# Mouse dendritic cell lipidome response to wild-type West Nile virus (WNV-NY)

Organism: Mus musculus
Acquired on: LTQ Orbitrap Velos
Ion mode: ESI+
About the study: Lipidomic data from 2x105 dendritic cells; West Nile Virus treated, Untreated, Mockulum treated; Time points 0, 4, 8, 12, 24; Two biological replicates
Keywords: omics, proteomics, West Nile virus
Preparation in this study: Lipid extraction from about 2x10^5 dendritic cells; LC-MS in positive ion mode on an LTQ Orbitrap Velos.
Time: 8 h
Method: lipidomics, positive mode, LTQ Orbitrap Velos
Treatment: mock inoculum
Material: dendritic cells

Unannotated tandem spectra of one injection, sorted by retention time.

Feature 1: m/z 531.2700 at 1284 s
x=251.119 y=7
x=285.105 y=6
x=292.257 y=6
x=302.252 y=27
x=303.269 y=24
x=314.146 y=18
x=359.213 y=8
x=390.337 y=13
x=391.269 y=6
x=406.465 y=14
x=442.297 y=8
x=452.827 y=9
x=457.281 y=5
x=467.362 y=9
x=471.276 y=16
x=472.327 y=12
x=473.655 y=10
x=475.499 y=9
x=485.501 y=75
x=486.446 y=40
x=487.296 y=20
x=489.876 y=8
x=496.348 y=7
x=499.358 y=11
x=503.700 y=9
x=513.254 y=100
x=514.402 y=77
x=522.798 y=18

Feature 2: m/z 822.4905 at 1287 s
x=368.272 y=9
x=386.235 y=14
x=522.667 y=9
x=523.541 y=45
x=535.555 y=10
x=537.570 y=15
x=543.609 y=11
x=549.636 y=93
x=550.706 y=14
x=551.535 y=100
x=563.689 y=24
x=572.490 y=26
x=577.570 y=32
x=586.418 y=18
x=593.446 y=7
x=594.338 y=24
x=595.395 y=30
x=604.465 y=36
x=605.467 y=8
x=681.928 y=8
x=762.594 y=44
x=763.793 y=9
x=765.460 y=9
x=786.923 y=10
x=787.631 y=13
x=804.517 y=35
x=805.423 y=49
x=806.099 y=10

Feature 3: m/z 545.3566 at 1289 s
x=179.193 y=11
x=192.873 y=14
x=195.012 y=22
x=271.156 y=13
x=316.357 y=13
x=317.171 y=77
x=318.147 y=100
x=334.113 y=12
x=361.217 y=13
x=371.136 y=11
x=377.235 y=11
x=383.186 y=12
x=398.377 y=25
x=407.266 y=12
x=435.410 y=13
x=440.463 y=14
x=441.347 y=13
x=449.101 y=12
x=453.337 y=19
x=472.187 y=51
x=473.245 y=10
x=487.286 y=47
x=489.189 y=43
x=509.248 y=13
x=513.203 y=23
x=527.298 y=77
x=528.243 y=47
x=536.368 y=21

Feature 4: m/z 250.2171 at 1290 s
x=97.048 y=3
x=116.047 y=3
x=120.001 y=3
x=138.092 y=10
x=232.079 y=8
x=250.217 y=100

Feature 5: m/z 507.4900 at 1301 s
x=123.026 y=100
x=243.018 y=16
x=265.947 y=12
x=271.051 y=25
x=299.168 y=22
x=309.239 y=13

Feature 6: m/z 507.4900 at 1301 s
x=225.168 y=4
x=227.247 y=5
x=228.251 y=9
x=237.170 y=4
x=241.262 y=4
x=245.275 y=3
x=253.239 y=4
x=255.208 y=9
x=263.283 y=9
x=271.069 y=4
x=279.195 y=4
x=280.250 y=100
x=281.219 y=7
x=338.135 y=7
x=435.394 y=13
x=445.324 y=4
x=447.436 y=8
x=449.283 y=27
x=453.697 y=4
x=461.278 y=3
x=463.320 y=6
x=465.366 y=3
x=471.377 y=5
x=477.224 y=3
x=489.320 y=21
x=490.342 y=72
x=491.295 y=6
x=499.085 y=7

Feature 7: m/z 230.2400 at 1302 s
x=82.096 y=2
x=89.089 y=57
x=97.072 y=5
x=101.041 y=10
x=102.109 y=100
x=103.106 y=82
x=114.087 y=9
x=116.158 y=36
x=117.147 y=24
x=118.119 y=5
x=125.033 y=6
x=126.115 y=7
x=130.170 y=24
x=131.160 y=44
x=144.129 y=6
x=149.178 y=3
x=154.197 y=3
x=158.202 y=11
x=163.130 y=4
x=164.196 y=3
x=173.182 y=21
x=182.113 y=8
x=187.204 y=11
x=192.233 y=2
x=201.221 y=4
x=210.257 y=13
x=212.199 y=4
x=227.201 y=7

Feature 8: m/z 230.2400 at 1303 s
x=70.052 y=2
x=88.122 y=100
x=97.111 y=7
x=111.115 y=4
x=116.086 y=43
x=117.107 y=42
x=130.162 y=12
x=131.139 y=10
x=135.160 y=4
x=136.099 y=5
x=143.101 y=2
x=144.189 y=10
x=149.176 y=4
x=154.152 y=2
x=159.191 y=11
x=164.103 y=4
x=168.113 y=8
x=172.208 y=8
x=192.125 y=8
x=196.190 y=4
x=199.256 y=3
x=210.167 y=13

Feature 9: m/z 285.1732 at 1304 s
x=121.015 y=5
x=137.010 y=29
x=153.005 y=100
x=155.021 y=17
x=160.979 y=1
x=171.016 y=83
x=203.094 y=12
x=219.089 y=80
x=221.105 y=43
x=222.972 y=1
x=237.100 y=84
x=243.177 y=1
x=285.173 y=23

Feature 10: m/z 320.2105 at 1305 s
x=123.976 y=1
x=229.775 y=2
x=263.050 y=28
x=264.053 y=100
x=295.321 y=2

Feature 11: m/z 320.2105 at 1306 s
x=109.891 y=2
x=121.032 y=1
x=151.169 y=1
x=152.024 y=2
x=165.208 y=2
x=175.108 y=1
x=179.148 y=2
x=181.019 y=2
x=190.136 y=1
x=197.154 y=2
x=209.145 y=3
x=210.882 y=2
x=212.155 y=1
x=222.188 y=2
x=227.239 y=1
x=236.277 y=2
x=248.102 y=1
x=257.281 y=17
x=260.151 y=2
x=263.070 y=33
x=264.091 y=100
x=265.112 y=2
x=274.229 y=1
x=284.253 y=3
x=288.144 y=6
x=302.173 y=22
x=303.162 y=64
x=310.730 y=2

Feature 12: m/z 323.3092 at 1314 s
x=138.976 y=4
x=163.122 y=5
x=165.151 y=5
x=169.116 y=5
x=173.121 y=3
x=197.056 y=5
x=199.170 y=4
x=210.985 y=7
x=222.998 y=4
x=233.154 y=5
x=239.184 y=5
x=249.141 y=13
x=259.281 y=6
x=261.328 y=7
x=263.198 y=4
x=265.188 y=17
x=266.134 y=4
x=267.266 y=10
x=269.230 y=41
x=277.279 y=7
x=278.233 y=59
x=279.097 y=7
x=282.147 y=15
x=291.203 y=9
x=295.224 y=4
x=305.250 y=100
x=306.267 y=16
x=314.241 y=6

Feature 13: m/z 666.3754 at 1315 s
x=193.043 y=1
x=213.166 y=1
x=215.146 y=2
x=223.054 y=3
x=241.197 y=1
x=271.208 y=7
x=279.117 y=8
x=335.180 y=11
x=433.158 y=5
x=453.127 y=7
x=509.190 y=41
x=565.254 y=16
x=621.317 y=100

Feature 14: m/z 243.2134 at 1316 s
x=81.113 y=4
x=107.136 y=5
x=109.133 y=9
x=119.145 y=9
x=121.115 y=20
x=131.117 y=20
x=133.156 y=18
x=135.161 y=18
x=137.122 y=2
x=145.078 y=37
x=147.147 y=38
x=149.152 y=11
x=159.132 y=55
x=161.167 y=57
x=169.111 y=1
x=173.130 y=100
x=175.128 y=19
x=187.159 y=98
x=188.143 y=1
x=201.200 y=50
x=211.234 y=3
x=215.170 y=46
x=225.220 y=5
x=226.288 y=1
x=235.176 y=1

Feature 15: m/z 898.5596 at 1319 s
x=278.243 y=6
x=420.434 y=4
x=565.397 y=10
x=589.012 y=3
x=593.501 y=3
x=599.649 y=7
x=601.879 y=3
x=620.610 y=7
x=621.461 y=100
x=630.847 y=6
x=640.573 y=2
x=641.750 y=9
x=642.354 y=3
x=648.567 y=4
x=667.554 y=2
x=668.444 y=3
x=670.081 y=4
x=712.278 y=3
x=727.192 y=3
x=754.751 y=2
x=807.591 y=3
x=813.357 y=3
x=839.614 y=2
x=852.567 y=5
x=863.812 y=5
x=871.877 y=5
x=880.426 y=13
x=881.752 y=27

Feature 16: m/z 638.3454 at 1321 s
x=100.934 y=1
x=179.894 y=1
x=187.988 y=1
x=337.025 y=4
x=338.031 y=2
x=393.091 y=11
x=394.094 y=8
x=409.007 y=1
x=469.119 y=1
x=470.134 y=1
x=525.186 y=9
x=526.189 y=26
x=581.251 y=13
x=582.252 y=100

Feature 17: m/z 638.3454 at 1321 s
x=525.301 y=1
x=526.251 y=4
x=581.352 y=15
x=582.311 y=100
x=583.389 y=6
x=620.271 y=2
x=621.357 y=19

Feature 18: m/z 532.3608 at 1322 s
x=375.287 y=2
x=376.214 y=1
x=431.288 y=26
x=432.288 y=23
x=486.737 y=6
x=487.366 y=94
x=488.329 y=100
x=532.354 y=1

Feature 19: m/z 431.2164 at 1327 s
x=95.118 y=4
x=140.998 y=4
x=161.084 y=7
x=207.209 y=1
x=225.019 y=100
x=225.918 y=4
x=281.133 y=6
x=291.163 y=1
x=319.068 y=3
x=320.971 y=4
x=329.272 y=1
x=337.240 y=19
x=342.871 y=2
x=375.210 y=68
x=376.190 y=1
x=399.185 y=4
x=413.388 y=4

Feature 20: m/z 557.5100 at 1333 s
x=177.117 y=5
x=229.076 y=11
x=278.169 y=14
x=284.260 y=13
x=311.366 y=7
x=313.115 y=6
x=323.307 y=5
x=371.277 y=28
x=372.142 y=39
x=388.269 y=5
x=399.153 y=13
x=415.307 y=24
x=416.370 y=99
x=422.288 y=6
x=447.261 y=11
x=472.194 y=7
x=483.295 y=5
x=494.466 y=17
x=497.307 y=14
x=498.418 y=7
x=500.362 y=14
x=501.181 y=6
x=511.515 y=6
x=514.328 y=9
x=539.270 y=57
x=540.388 y=100
x=541.739 y=8
x=548.999 y=8

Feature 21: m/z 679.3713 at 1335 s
x=209.115 y=10
x=269.276 y=8
x=277.245 y=6
x=295.275 y=7
x=311.292 y=9
x=411.070 y=7
x=425.296 y=9
x=435.496 y=9
x=457.291 y=7
x=485.420 y=6
x=506.801 y=7
x=507.491 y=6
x=516.349 y=14
x=547.225 y=6
x=583.324 y=13
x=608.487 y=9
x=621.367 y=11
x=623.411 y=12
x=633.025 y=6
x=635.358 y=8
x=643.224 y=8
x=648.179 y=7
x=651.487 y=8
x=660.976 y=44
x=661.848 y=37
x=662.715 y=100
x=664.487 y=6
x=670.697 y=23

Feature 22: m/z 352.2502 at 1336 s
x=150.107 y=5
x=164.115 y=11
x=165.080 y=48
x=166.169 y=9
x=192.071 y=7
x=193.097 y=44
x=194.102 y=100
x=210.080 y=54
x=211.079 y=3
x=212.160 y=2
x=226.287 y=3
x=278.258 y=5
x=280.199 y=2
x=282.340 y=2
x=286.267 y=2
x=292.116 y=3
x=293.021 y=3
x=306.267 y=71
x=307.370 y=2
x=310.341 y=2
x=311.352 y=1
x=316.338 y=2
x=317.362 y=7
x=324.364 y=2
x=334.284 y=24
x=335.339 y=95
x=336.401 y=3
x=350.327 y=10

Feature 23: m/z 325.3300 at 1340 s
x=109.074 y=3
x=123.103 y=2
x=125.052 y=2
x=151.114 y=2
x=169.100 y=2
x=171.168 y=2
x=195.130 y=2
x=207.248 y=3
x=217.195 y=6
x=223.187 y=2
x=227.174 y=2
x=235.285 y=17
x=247.125 y=2
x=251.301 y=3
x=253.277 y=14
x=261.291 y=3
x=265.198 y=3
x=267.245 y=4
x=269.063 y=4
x=271.324 y=2
x=279.213 y=6
x=280.346 y=2
x=281.286 y=1
x=289.208 y=10
x=290.186 y=3
x=293.235 y=4
x=307.221 y=100
x=308.226 y=14

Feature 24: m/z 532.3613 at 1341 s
x=319.112 y=3
x=375.176 y=94
x=431.239 y=100
x=487.302 y=40
x=532.361 y=8

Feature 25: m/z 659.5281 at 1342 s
x=172.135 y=11
x=267.103 y=7
x=346.284 y=21
x=375.442 y=19
x=405.285 y=7
x=465.919 y=7
x=469.389 y=6
x=487.312 y=14
x=488.361 y=14
x=531.587 y=7
x=532.224 y=7
x=544.500 y=9
x=567.867 y=7
x=596.337 y=8
x=599.431 y=8
x=601.420 y=16
x=603.577 y=21
x=604.364 y=6
x=609.218 y=6
x=612.484 y=8
x=614.454 y=8
x=621.418 y=8
x=627.525 y=7
x=628.449 y=9
x=641.207 y=22
x=642.459 y=100
x=643.429 y=11
x=651.166 y=10

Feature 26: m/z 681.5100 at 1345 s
x=195.192 y=100
x=282.200 y=18
x=354.374 y=17
x=369.931 y=23
x=383.298 y=18
x=396.328 y=9
x=423.290 y=9
x=453.341 y=20
x=465.188 y=14
x=466.549 y=15
x=473.380 y=9
x=479.250 y=16
x=530.702 y=9
x=569.355 y=9
x=587.547 y=9
x=596.327 y=14
x=609.431 y=23
x=614.943 y=9
x=622.285 y=93
x=622.976 y=15
x=624.862 y=21
x=635.625 y=12
x=636.606 y=13
x=649.336 y=9
x=653.474 y=10
x=663.341 y=36
x=664.528 y=93
x=670.248 y=12

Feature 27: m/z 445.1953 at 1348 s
x=159.035 y=5
x=185.193 y=2
x=213.258 y=2
x=215.102 y=14
x=215.848 y=1
x=223.115 y=3
x=241.176 y=23
x=243.176 y=5
x=271.229 y=36
x=279.105 y=13
x=333.066 y=17
x=335.204 y=59
x=335.969 y=2
x=341.120 y=1
x=353.190 y=8
x=389.152 y=100
x=390.034 y=1
x=427.288 y=4
x=428.451 y=2
x=429.111 y=16

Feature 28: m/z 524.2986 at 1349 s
x=95.087 y=4
x=108.046 y=7
x=120.983 y=5
x=175.093 y=3
x=185.107 y=3
x=195.039 y=5
x=239.049 y=26
x=274.747 y=3
x=295.126 y=3
x=311.354 y=3
x=338.399 y=3
x=395.059 y=3
x=413.057 y=7
x=469.123 y=100
x=509.170 y=4

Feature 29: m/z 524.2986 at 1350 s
x=195.037 y=33
x=274.077 y=1
x=280.340 y=3
x=281.827 y=2
x=295.178 y=2
x=319.269 y=3
x=391.278 y=2
x=413.066 y=2
x=431.515 y=4
x=437.242 y=2
x=449.260 y=2
x=450.910 y=2
x=458.855 y=3
x=461.480 y=4
x=464.292 y=2
x=469.109 y=100
x=479.362 y=9
x=480.246 y=2
x=482.121 y=1
x=488.355 y=2
x=489.362 y=4
x=492.596 y=2
x=505.787 y=6
x=506.461 y=12
x=507.304 y=17
x=515.262 y=4
x=515.891 y=4
x=516.761 y=2

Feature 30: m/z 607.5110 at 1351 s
x=265.218 y=7
x=271.326 y=9
x=272.204 y=9
x=273.238 y=16
x=279.214 y=9
x=280.242 y=13
x=281.145 y=14
x=335.258 y=14
x=336.186 y=19
x=337.130 y=16
x=355.226 y=8
x=398.094 y=8
x=495.267 y=18
x=504.129 y=8
x=506.700 y=12
x=547.340 y=9
x=549.430 y=41
x=551.171 y=100
x=552.290 y=8
x=556.581 y=9
x=562.310 y=9
x=563.297 y=12
x=565.635 y=8
x=580.453 y=8
x=587.364 y=7
x=589.470 y=35
x=590.349 y=26
x=595.903 y=12
